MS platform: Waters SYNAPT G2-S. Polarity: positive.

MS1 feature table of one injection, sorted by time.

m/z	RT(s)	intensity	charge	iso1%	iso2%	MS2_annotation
645.3307	531	3.0e3	-	-	-
496.3402	535	8.5e6	1	48	8	LPC 16:0, C24H50NO7P [M+H]+
518.3205	535	9.8e5	1	24	-	C24H50NNaO7P+
478.3283	535	4.6e5	1	23	-
454.2919	535	4.1e5	-	-	-
184.0737	535	2.2e5	-	-	-
104.1073	535	1.7e5	-	-	-
313.2736	535	1.5e5	-	-	-
459.2473	535	9.3e4	-	-	-
534.2941	535	8.0e4	-	-	-
415.3023	540	9.5e4	-	-	-
371.2764	540	8.0e4	-	-	-
459.3284	540	7.3e4	-	-	-
503.3543	540	5.0e4	-	-	-
591.4061	540	3.0e4	-	-	-
635.4321	540	2.7e4	-	-	-
695.4327	540	7.0e3	-	-	-
522.3543	544	4.9e6	1	29	4	LPC 18:1, C26H52NO7P [M+H]+
480.3075	544	6.1e5	-	-	-	C23H47NO7P+
544.3361	544	5.5e5	1	26	-	C26H52NO7P [M+Na]+
339.2893	544	8.9e4	-	-	-
636.3850	544	4.5e4	-	-	-
301.2160	544	7.9e3	-	-	-
658.3667	544	7.7e3	-	-	-
580.3590	549	1.0e5	1	30	-
446.2858	549	2.7e4	-	-	-
782.5232	549	1.9e4	-	-	-
657.3647	549	4.3e3	-	-	-
778.5730	549	3.8e3	-	-	-
121.1017	549	2.2e3	-	-	-
561.3948	553	7.4e4	-	-	-
594.3743	553	5.2e4	-	-	-
538.3119	553	4.7e4	-	-	-
445.2874	553	2.4e4	-	-	-
616.3558	553	2.4e4	-	-	-
397.2939	553	1.8e4	-	-	-
771.4855	553	1.8e4	-	-	-
621.3941	553	1.6e4	-	-	-
549.3714	553	1.2e4	-	-	-
704.4109	553	9.9e3	-	-	-
447.3003	553	2.8e3	-	-	-
510.3535	556	1.2e5	-	-	-
639.4054	556	8.3e4	-	-	-
595.3790	556	5.9e4	-	-	-
606.3744	556	3.5e4	1	50	22
564.3275	556	1.9e4	-	-	-
341.2655	556	1.8e4	-	-	-
662.4001	556	1.0e4	-	-	-
566.3416	556	5.4e3	-	-	-
622.3708	561	1.6e4	-	-	-
536.3682	561	1.3e4	-	-	-
660.4189	561	4.2e3	-	-	-
717.4495	561	4.1e3	1	44	-
815.6948	561	3.3e3	1	60	-
674.4010	561	3.1e3	-	-	-
782.5672	565	1.2e6	1	46	-
808.5821	565	2.2e5	1	45	-
768.5513	565	1.5e5	-	-	-
764.5201	565	1.0e5	1	44	-
788.6133	565	7.2e4	1	42	13
790.5344	565	5.8e4	1	49	-
786.5974	565	5.6e4	1	46	-
745.5546	565	3.2e4	1	60	18
770.5612	565	2.7e4	1	26	8
718.5353	565	2.7e4	1	43	11
792.5487	565	2.7e4	1	42	-
761.5856	565	2.6e4	1	50	13
786.5019	565	1.7e4	1	51	25
756.5505	565	1.6e4	1	45	-
623.5012	565	1.6e4	1	48	21
794.5644	565	1.2e4	1	40	-
563.3553	565	1.1e4	-	-	-
814.6284	565	1.0e4	1	50	-
651.4087	565	1.0e4	-	-	-
577.5166	565	9.2e3	1	37	-
585.3697	565	9.0e3	-	-	-
604.9035	565	7.8e3	-	-	-
321.2400	565	7.4e3	-	-	-
833.5822	565	7.3e3	-	-	-
716.5206	565	6.6e3	-	-	-
649.5161	565	4.6e3	1	67	-
752.5570	565	4.5e3	-	-	-
742.5339	565	4.3e3	1	52	-
716.4488	565	4.1e3	-	-	-
629.5410	565	3.7e3	-	-	-
651.5309	565	3.5e3	-	-	-
519.3297	570	2.2e4	-	-	-
497.3173	570	2.1e4	2	49	-
297.2399	570	2.1e4	-	-	-
479.2481	570	2.0e4	-	-	-
285.2213	570	1.8e4	-	-	-
834.5979	570	1.8e4	1	45	-
541.3434	570	1.7e4	-	-	-
475.3041	570	1.4e4	-	-	-
603.5327	570	1.4e4	1	42	-
658.4025	570	1.1e4	-	-	-
740.5176	570	9.6e3	1	38	-
778.5334	570	8.8e3	1	41	-
734.5651	570	6.5e3	1	37	-
761.4500	570	5.2e3	1	60	-
816.5483	570	4.8e3	1	42	-
814.5326	570	4.3e3	1	34	-
409.2649	570	3.6e3	-	-	-
787.6658	570	3.5e3	-	-	-
483.2922	570	3.0e3	-	-	-
599.5003	570	2.8e3	-	-	-
813.6807	570	2.7e3	-	-	-
413.2648	570	2.3e3	-	-	-
524.3704	574	7.1e6	1	39	6	LPC 18:0, C26H54NO7P [M+H]+
546.3513	574	9.4e5	1	26	5
482.3230	574	2.7e5	-	-	-
506.3593	574	2.0e5	-	-	-
562.3253	574	1.5e5	1	26	-
487.2783	574	7.8e4	-	-	-
184.0735	574	7.3e4	-	-	-
464.3122	574	7.2e4	1	25	-
341.3044	574	5.4e4	-	-	-
795.5421	574	3.2e4	1	41	-
751.5155	574	2.6e4	1	43	-
839.5674	574	2.3e4	-	-	-
811.5161	574	1.9e4	1	51	-
767.4891	574	1.5e4	1	48	-
453.2914	574	1.1e4	-	-	-
431.2780	574	8.5e3	2	37	-
814.5175	574	7.8e3	-	-	-
818.6159	574	5.1e3	-	-	-
774.5904	574	5.0e3	-	-	-
531.3849	579	1.0e5	1	28	6
575.4110	579	9.4e4	1	31	-
619.4371	579	7.0e4	1	32	-
663.4627	579	4.7e4	1	34	-
672.4191	579	4.2e4	1	38	-
707.4892	579	3.0e4	1	36	-
570.4557	579	2.9e4	1	33	-
591.3847	579	2.8e4	1	33	-
526.4299	579	2.5e4	1	33	-
614.4817	579	2.4e4	1	39	-
635.4107	579	2.3e4	1	38	-
504.3046	579	2.2e4	1	37	-
679.4358	579	2.1e4	-	-	-
554.4615	579	2.0e4	1	33	-
658.5074	579	1.7e4	-	-	-
687.4939	579	1.7e4	1	44	-
598.4866	579	1.6e4	-	-	-
703.4679	579	1.4e4	1	44	-
702.5341	579	1.3e4	-	-	-
723.4638	579	1.3e4	1	35	-
642.5125	579	1.2e4	-	-	-
662.4369	579	9.7e3	-	-	-
509.4029	579	7.4e3	-	-	-
782.5001	579	5.4e3	1	41	-
730.5640	579	5.3e3	-	-	-
806.5046	579	3.9e3	-	-	-
443.3333	583	1.2e5	1	23	-
399.3073	583	1.0e5	1	22	-
487.3593	583	8.9e4	1	26	-
355.2815	583	7.2e4	1	19	-
744.5514	583	7.1e4	-	-	-
630.3722	583	3.5e4	-	-	-
608.3904	583	3.0e4	1	32	-
510.4350	583	1.8e4	1	29	-
466.4091	583	1.8e4	-	-	-
422.3830	583	1.8e4	-	-	-
503.3328	583	1.4e4	1	32	-
767.5355	583	1.2e4	-	-	-
482.4038	583	1.1e4	-	-	-
377.3251	583	1.1e4	-	-	-
415.2810	583	1.0e4	-	-	-
459.3066	583	9.8e3	-	-	-
421.3510	583	9.0e3	-	-	-
698.4352	583	8.0e3	-	-	-
465.3778	583	6.9e3	-	-	-
170.0968	583	6.8e3	-	-	-
359.2401	583	5.0e3	-	-	-
802.4726	583	2.7e3	-	-	-
123.0557	583	2.2e3	-	-	-
687.5421	583	2.2e3	-	-	-
311.2554	586	3.6e4	-	-	-
566.3440	586	9.3e3	-	-	-
443.2719	586	6.6e3	-	-	-
686.4365	586	5.9e3	-	-	-
515.3530	586	4.1e3	-	-	-
806.5119	586	3.0e3	-	-	-
269.2266	591	3.7e5	-	-	-
538.3851	591	2.4e4	1	31	-
175.1484	591	9.2e3	-	-	-
813.5100	591	7.8e3	-	-	-
844.5230	591	6.6e3	1	56	-
133.1014	591	5.3e3	-	-	-
171.1494	591	2.4e3	-	-	-
804.5499	595	1.2e6	1	46	12
820.5235	595	1.5e5	1	47	19
830.5645	595	1.4e5	1	46	16
810.5951	595	1.2e5	1	43	14
369.3513	595	8.3e4	1	30	-
560.3669	595	6.5e4	1	26	-
828.5493	595	3.5e4	1	47	-
745.4753	595	2.9e4	1	46	13
842.5659	595	2.5e4	1	50	-
846.5387	595	2.2e4	1	49	-
282.2790	595	2.1e4	-	-	-
826.5695	595	1.7e4	1	50	-
836.6108	595	1.6e4	1	50	-
798.5389	595	9.1e3	1	45	-
700.4504	595	5.2e3	1	55	-
621.4841	595	5.0e3	-	-	-
696.4176	595	4.6e3	-	-	-
800.5492	595	3.4e3	-	-	-
743.5724	595	3.0e3	-	-	-
818.6044	595	2.3e3	-	-	-
826.5193	595	2.3e3	-	-	-
678.4692	600	4.2e3	-	-	-
732.5523	603	2.6e4	1	47	-
754.5344	603	1.6e4	1	41	-
770.5074	603	4.1e3	1	59	-
784.5829	608	1.5e5	1	45	-
794.0556	608	2.6e3	1	43	-
781.0503	612	6.9e3	1	36	-
780.5501	615	1.2e6	1	44	-
758.5682	615	7.9e5	1	44	11
796.5241	615	2.4e5	1	42	17	C42H80KNO8P+
807.5671	615	5.3e4	-	-	-
721.4761	615	2.9e4	1	44	12
823.5418	615	1.1e4	-	-	-
737.4507	615	8.0e3	1	51	-
747.4918	615	3.6e3	1	42	-
597.4840	615	2.1e3	-	-	-
762.5800	620	4.0e3	-	-	-
552.4003	620	3.1e3	-	-	-
824.5454	624	2.2e4	-	-	-
782.4992	624	1.3e4	1	42	-
848.5387	624	1.2e4	1	45	-
810.5204	624	1.2e4	1	30	-
788.5127	624	6.8e3	-	-	-
838.5605	624	5.7e3	-	-	-
800.5539	624	3.6e3	-	-	-
758.5050	624	3.4e3	-	-	-
768.4712	624	3.3e3	-	-	-
724.4457	629	2.4e4	-	-	-
680.4191	629	2.0e4	-	-	-
636.3929	632	1.9e4	-	-	-
650.4180	632	7.4e3	-	-	-
788.5343	632	3.7e3	1	27	-
595.4063	632	2.4e3	-	-	-
413.2657	644	1.3e4	-	-	-
628.6000	652	2.9e3	-	-	-
668.5938	652	2.6e3	1	50	-
834.5986	657	2.0e4	1	64	-	PC 40:6, C48H84NO8P [M+H]+
643.5251	657	7.5e3	1	42	-
659.4983	657	5.5e3	1	40	-
790.5549	661	2.8e3	-	-	-
802.5371	661	2.1e3	-	-	-
848.5267	666	3.1e4	1	53	-
838.5609	666	2.1e4	-	-	-
617.5101	666	1.3e4	1	49	-
605.3999	666	8.0e3	-	-	-
804.5001	669	6.8e4	-	-	-
782.4871	669	5.8e4	-	-	-
796.5150	669	5.4e4	1	41	-
774.4994	669	4.6e4	-	-	-
826.5134	669	3.3e4	-	-	-
780.5116	669	2.5e4	-	-	-
818.5267	669	2.2e4	-	-	-
834.5002	669	2.2e4	-	-	-
824.5385	669	1.4e4	1	22	-
783.5616	669	1.1e4	-	-	-
633.4838	669	8.1e3	1	42	-
792.5561	669	7.6e3	-	-	-
830.5664	669	5.8e3	-	-	-
764.5217	669	4.8e3	-	-	-
738.4612	673	6.4e4	-	-	-
730.4741	673	5.1e4	-	-	-
312.3263	673	3.8e4	-	-	-
750.5075	673	2.4e4	-	-	-
694.4331	673	2.4e4	-	-	-
760.4741	673	2.1e4	-	-	-
752.4872	673	1.8e4	-	-	-
672.4216	677	1.0e4	-	-	-
828.5508	677	3.9e3	1	58	-
602.5854	681	3.2e3	-	-	-
642.5769	681	2.6e3	-	-	-
576.5706	686	2.9e3	-	-	-
800.5183	689	3.9e3	-	-	-
643.5248	689	3.0e3	1	46	-
217.1050	694	3.0e3	-	-	-
229.1415	697	3.1e3	1	14	-
708.5096	706	9.7e4	1	47	-
663.4522	706	4.0e4	1	46	11
685.4334	706	3.4e4	1	49	9
701.4074	706	1.7e4	1	42	16
607.3892	706	8.7e3	-	-	-
804.5517	709	4.7e4	1	49	-	PC 38:7, C46H78NO8P [M+H]+
826.5342	709	2.3e4	1	57	-	C46H78NO8P [M+Na]+
842.5084	709	1.1e4	1	54	26
778.5361	709	6.9e3	1	45	-
801.5191	709	2.2e3	-	-	-
830.5674	714	4.7e4	1	51	-
103.9560	717	4.8e3	-	-	-
754.5360	717	3.8e3	-	-	-
269.2267	722	3.3e3	-	-	-
802.5219	726	2.6e3	-	-	-
144.9826	729	3.0e3	-	-	-
810.5984	734	1.6e4	1	49	15	PC 38:4, C46H84NO8P [M+H]+
848.5540	737	4.0e3	1	53	-
279.0935	742	2.7e3	-	-	-
814.5328	750	2.1e3	1	80	-
780.5520	754	1.0e5	1	47	-	PC 36:5, C44H78NO8P [M+H]+
802.5344	754	4.3e4	1	47	-	C44H78NO8P [M+Na]+
818.5084	754	2.0e4	1	50	27	C44H78KNO8P+
730.5360	757	1.1e4	1	43	10
795.5057	757	6.5e3	1	35	9
821.5349	757	2.6e3	-	-	-
768.4898	757	2.3e3	-	-	-
833.5867	762	3.5e4	-	-	-
806.5199	766	2.1e3	-	-	-
269.2266	770	1.7e4	1	19	-
829.0504	774	4.5e3	-	-	-
799.5392	779	2.6e3	-	-	-
824.5472	779	2.2e3	-	-	-
124.0873	794	1.1e4	1	6	-
128.1438	794	4.0e3	-	-	-
103.9559	799	1.7e4	-	-	-
144.9825	799	9.9e3	-	-	-
105.9542	799	7.6e3	-	-	-
146.9805	799	4.5e3	-	-	-
359.2405	799	4.4e3	-	-	-
229.1411	799	2.7e3	-	-	-
804.5497	802	6.8e5	1	45	-
828.5498	802	3.1e5	1	49	-	C46H80NO8P [M+Na]+
820.5238	802	3.0e5	1	44	17
830.5638	802	2.6e5	1	42	-
844.5239	802	1.5e5	1	47	-
846.5364	802	1.3e5	1	44	19
778.5341	802	4.6e4	1	47	-
794.5074	802	2.0e4	1	54	35
824.5531	802	2.0e4	1	47	28
816.5476	802	1.6e4	-	-	-
769.4762	802	1.3e4	-	-	-
771.4905	802	8.1e3	-	-	-
785.4489	802	6.5e3	1	72	-
677.4516	802	5.6e3	-	-	-
842.5654	802	4.7e3	-	-	-
819.5112	802	4.5e3	-	-	-
787.4589	802	4.0e3	-	-	-
784.4882	802	3.8e3	1	50	-
782.5674	808	1.9e6	1	46	12
806.5667	808	1.0e6	1	46	-	C46H81NO8P+
764.5204	808	6.7e5	1	45	14	PE 38:6, C43H74NO8P [M+H]+
808.5813	808	5.7e5	1	41	15
760.5826	808	2.2e5	1	42	13	PC 34:1, C42H82NO8P [M+H]+
786.5982	808	1.6e5	1	45	21	PC 36:2, C44H84NO8P [M+H]+
756.5515	808	1.4e5	1	45	-	PC 34:3, C42H78NO8P [M+H]+
790.5360	808	1.3e5	1	48	24
623.5015	808	1.2e5	1	42	13
832.5800	808	9.5e4	-	-	-
780.5505	808	8.3e4	1	46	-
786.5021	808	6.6e4	1	47	-
758.5642	808	5.7e4	1	37	-
768.5507	808	4.7e4	1	46	-
744.5512	808	4.4e4	1	46	14
738.5043	808	4.2e4	1	45	-
785.6508	808	3.7e4	1	52	-
770.5656	808	3.3e4	1	45	9
834.5947	808	3.1e4	1	39	26
762.5040	808	2.9e4	1	44	-
740.5185	808	2.4e4	1	45	-
184.0736	808	2.2e4	-	-	-
649.5170	808	2.2e4	1	48	-
759.6354	808	2.1e4	-	-	-
802.4750	808	2.1e4	1	59	-
812.5173	808	1.9e4	1	71	19
734.5675	808	1.6e4	-	-	-
730.5361	808	1.4e4	1	44	-
716.5190	808	1.4e4	-	-	-
742.5339	808	1.2e4	1	49	-
820.5809	808	1.0e4	1	15	-
597.4855	808	9.5e3	-	-	-
714.5046	808	9.4e3	-	-	-
627.5315	808	9.0e3	-	-	-
796.5807	808	7.9e3	-	-	-
621.4853	808	7.3e3	1	34	-
599.5000	808	7.2e3	1	33	-
603.5322	808	7.2e3	-	-	-
783.4992	808	7.0e3	1	75	28
718.5348	808	5.8e3	-	-	-
829.4960	808	4.6e3	1	64	-
828.4841	808	4.5e3	-	-	-
814.5453	808	4.2e3	-	-	-
776.5174	808	4.0e3	-	-	-
796.5289	808	3.8e3	-	-	-
822.5953	808	3.3e3	-	-	-
797.5938	808	3.3e3	-	-	-
647.5043	808	2.7e3	-	-	-
122.9641	811	2.3e4	-	-	-
401.7369	811	1.9e4	2	43	-
367.1937	811	1.1e4	-	-	-
570.2807	811	9.6e3	-	-	-
436.2807	811	8.7e3	-	-	-
410.7605	811	8.5e3	2	62	-
385.2728	811	7.9e3	-	-	-
